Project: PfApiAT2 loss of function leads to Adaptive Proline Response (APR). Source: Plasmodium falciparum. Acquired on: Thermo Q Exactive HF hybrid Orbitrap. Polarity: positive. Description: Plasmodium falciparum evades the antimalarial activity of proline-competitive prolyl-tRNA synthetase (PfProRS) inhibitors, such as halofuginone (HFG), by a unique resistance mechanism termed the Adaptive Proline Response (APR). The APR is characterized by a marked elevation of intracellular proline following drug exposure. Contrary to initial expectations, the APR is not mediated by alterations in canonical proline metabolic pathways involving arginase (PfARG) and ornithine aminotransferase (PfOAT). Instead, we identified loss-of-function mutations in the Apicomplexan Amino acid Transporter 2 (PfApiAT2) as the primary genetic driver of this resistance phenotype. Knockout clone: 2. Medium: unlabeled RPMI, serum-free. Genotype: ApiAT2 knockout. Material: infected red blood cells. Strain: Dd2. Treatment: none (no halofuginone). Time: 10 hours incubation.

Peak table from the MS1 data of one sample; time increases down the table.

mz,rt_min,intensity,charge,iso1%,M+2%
758.246,14.04,3.6e5,-,-,-
796.519,14.04,3.4e5,-,-,-
720.480,14.04,3.3e5,-,-,-
797.895,14.04,3.1e5,-,-,-
722.333,14.04,5.7e5,1,30,-
794.164,14.04,5.2e5,-,-,-
688.273,14.04,4.4e5,-,-,-
793.365,14.04,3.8e5,-,-,-
719.381,14.04,3.3e5,-,-,-
797.314,14.05,1.8e6,-,-,-
658.480,14.05,4.6e5,-,-,-
793.786,14.05,3.3e5,-,-,-
755.298,14.05,5.7e5,-,-,-
755.350,14.05,3.1e5,-,-,-
798.522,14.05,2.9e5,-,-,-
758.099,14.05,2.9e5,-,-,-
798.472,14.06,5.1e5,-,-,-
723.854,14.06,3.4e5,-,-,-
722.380,14.06,6.4e5,-,-,-
720.473,14.06,5.9e5,-,-,-
756.397,14.06,4.3e5,-,-,-
719.332,14.06,2.9e5,-,-,-
658.610,14.07,6.3e5,-,-,-
755.097,14.07,4.1e5,-,-,-
722.524,14.07,3.5e5,-,-,-
759.196,14.07,3.0e5,-,-,-
757.599,14.08,9.3e5,-,-,-
758.398,14.08,4.5e5,-,-,-
755.047,14.08,4.1e5,2,55,-
658.784,14.08,5.5e5,-,-,-
723.804,14.08,3.3e5,-,-,-
793.257,14.08,2.8e5,-,-,-
793.316,14.08,2.7e5,-,-,-
688.318,14.09,7.1e5,-,-,-
794.518,14.09,6.3e5,-,-,-
720.570,14.09,5.5e5,-,-,-
756.349,14.09,5.3e5,-,-,-
794.888,14.09,4.7e5,-,-,-
719.234,14.09,3.2e5,-,-,-
631.376,14.09,3.0e5,-,-,-
720.385,14.09,2.9e5,-,-,-
721.619,14.09,5.1e5,-,-,-
689.771,14.09,3.7e5,-,-,-
720.666,14.09,3.3e5,-,-,-
754.300,14.09,3.0e5,-,-,-
722.103,14.09,2.9e5,-,-,-
658.697,14.09,9.1e5,-,-,-
798.155,14.09,6.0e5,-,-,-
758.198,14.09,4.6e5,-,-,-
794.102,14.09,3.6e5,-,-,-
793.943,14.10,4.5e5,-,-,-
722.238,14.10,4.4e5,-,-,-
794.739,14.10,3.7e5,-,-,-
722.047,14.10,2.7e5,-,-,-
688.500,14.10,1.4e6,1,17,-
756.496,14.10,8.4e5,-,-,-
658.566,14.10,7.6e5,-,-,-
798.422,14.10,6.8e5,-,-,-
794.841,14.10,6.4e5,-,-,-
756.949,14.10,5.1e5,-,-,-
797.945,14.10,3.8e5,1,58,-
687.638,14.10,3.7e5,-,-,-
756.690,14.10,3.4e5,-,-,-
754.342,14.10,3.1e5,-,-,-
759.396,14.10,2.9e5,-,-,-
795.520,14.10,2.9e5,-,-,-
794.731,14.11,8.1e5,-,-,-
794.469,14.11,5.3e5,1,56,-
794.573,14.11,5.3e5,-,-,-
720.621,14.11,4.4e5,-,-,-
723.379,14.11,3.6e5,-,-,-
796.839,14.11,1.0e6,-,-,-
631.251,14.11,3.2e5,-,-,-
759.945,14.11,3.0e5,-,-,-
719.144,14.11,2.7e5,-,-,-
756.296,14.12,4.5e5,-,-,-
799.418,14.12,4.1e5,-,-,-
755.197,14.12,3.1e5,1,72,-
793.155,14.12,2.9e5,-,-,-
689.637,14.12,2.7e5,-,-,-
796.365,14.12,5.3e5,-,-,-
798.103,14.12,5.1e5,-,-,-
688.861,14.12,5.0e5,-,-,-
756.590,14.12,4.1e5,-,-,-
720.427,14.13,6.4e5,-,-,-
758.298,14.13,5.7e5,-,-,-
759.295,14.13,5.2e5,-,-,-
794.676,14.13,3.1e5,-,-,-
754.295,14.13,3.0e5,-,-,-
759.048,14.13,2.7e5,1,61,-
721.094,14.13,7.5e5,-,-,-
798.368,14.13,4.3e5,-,-,-
754.393,14.13,3.5e5,-,-,-
757.048,14.13,9.3e5,-,-,-
796.839,14.13,7.7e5,-,-,-
658.827,14.13,3.9e5,-,-,-
796.734,14.13,3.7e5,-,-,-
722.142,14.13,3.0e5,-,-,-
796.209,14.14,5.5e5,-,-,-
758.248,14.14,4.9e5,-,-,-
758.348,14.14,4.4e5,-,-,-
795.366,14.14,2.8e5,-,-,-
759.546,14.14,2.8e5,-,-,-
794.259,14.14,3.3e5,-,-,-
688.910,14.14,3.2e5,-,-,-
720.333,14.14,3.1e5,-,-,-
758.648,14.15,4.1e5,-,-,-
214.079,14.15,2.9e5,-,-,-
793.997,14.15,3.2e5,1,68,-
687.678,14.15,3.0e5,-,-,-
721.428,14.16,1.1e6,-,-,-
721.524,14.16,7.0e5,-,-,-
759.998,14.16,3.3e5,-,-,-
796.789,14.16,4.7e5,-,-,-
756.543,14.16,4.2e5,-,-,-
722.238,14.17,5.4e5,1,42,-
658.611,14.17,4.4e5,-,-,-
794.840,14.17,4.2e5,-,-,-
722.474,14.17,3.6e5,-,-,-
799.262,14.17,3.2e5,-,-,-
794.050,14.17,3.2e5,-,-,-
753.547,14.17,3.1e5,-,-,-
797.577,14.17,2.9e5,-,-,-
798.526,14.17,3.8e5,1,69,-
796.100,14.17,3.1e5,-,-,-
631.167,14.18,5.2e5,-,-,-
722.381,14.18,5.0e5,-,-,-
688.728,14.18,7.4e5,-,-,-
722.190,14.18,3.6e5,1,58,-
757.751,14.18,3.2e5,-,-,-
755.651,14.18,2.8e5,-,-,-
794.266,14.19,3.3e5,-,-,-
720.571,14.19,3.2e5,-,-,-
720.476,14.20,3.1e5,-,-,-
798.210,14.20,5.9e5,-,-,-
758.448,14.20,4.8e5,-,-,-
798.471,14.20,4.4e5,-,-,-
798.156,14.20,3.6e5,-,-,-
690.998,14.20,2.8e5,-,-,-
796.421,14.21,4.8e5,-,-,-
798.051,14.22,5.3e5,-,-,-
758.198,14.22,2.9e5,-,-,-
658.786,14.22,3.1e5,-,-,-
794.418,14.22,3.0e5,-,-,-
756.493,14.23,2.9e5,-,-,-
796.212,14.24,3.0e5,-,-,-
688.363,14.25,3.7e5,1,56,-
719.236,14.25,3.0e5,-,-,-
689.500,14.26,3.0e5,-,-,-
758.149,14.26,3.0e5,2,123,-
130.159,14.27,1.9e6,-,-,-
214.100,14.28,3.0e5,-,-,-
757.600,14.28,4.1e5,-,-,-
757.649,14.28,3.4e5,-,-,-
688.409,14.29,4.9e5,-,-,-
798.259,14.30,5.9e5,-,-,-
789.005,14.30,2.9e5,-,-,-
758.197,14.30,2.7e5,-,-,-
688.363,14.31,3.9e5,-,-,-
757.450,14.31,1.1e6,-,-,-
758.299,14.31,3.5e5,-,-,-
146.165,14.32,3.2e6,-,-,-
757.050,14.32,4.4e5,-,-,-
797.315,14.33,5.9e5,-,-,-
214.100,14.34,3.3e5,-,-,-
796.893,14.35,4.9e5,-,-,-
798.313,14.35,2.9e5,1,47,-
722.428,14.35,2.7e5,-,-,-
130.159,14.36,2.5e6,-,-,-
757.349,14.38,5.3e5,-,-,-
688.409,14.38,3.2e5,-,-,-
688.500,14.39,3.0e5,-,-,-
757.149,14.40,6.3e5,-,-,-
721.286,14.40,5.0e5,-,-,-
214.079,14.40,3.5e5,-,-,-
141.958,14.40,1.0e6,-,-,-
797.421,14.41,3.5e5,-,-,-
757.549,14.44,3.0e5,-,-,-
688.544,14.45,3.0e5,-,-,-
796.892,14.45,4.6e5,-,-,-
721.333,14.45,4.6e5,-,-,-
772.601,14.45,2.9e5,-,-,-
798.419,14.45,2.8e5,-,-,-
796.841,14.45,2.8e5,-,-,-
796.999,14.48,4.3e5,-,-,-
758.148,14.48,2.7e5,-,-,-
721.430,14.49,3.8e5,1,21,-
797.369,14.49,3.0e5,-,-,-
735.765,14.49,2.8e5,1,45,-
797.211,14.50,2.8e5,-,-,-
735.672,14.53,3.0e5,-,-,-
772.402,14.54,3.4e5,-,-,-
772.502,14.54,3.2e5,-,-,-
735.860,14.55,2.9e5,-,-,-
102.128,14.55,7.6e5,-,-,-
797.106,14.55,4.2e5,-,-,-
721.191,14.57,3.0e5,-,-,-
735.765,14.57,3.9e5,-,-,-
186.213,14.57,2.8e5,-,-,-
772.454,14.57,3.5e5,-,-,-
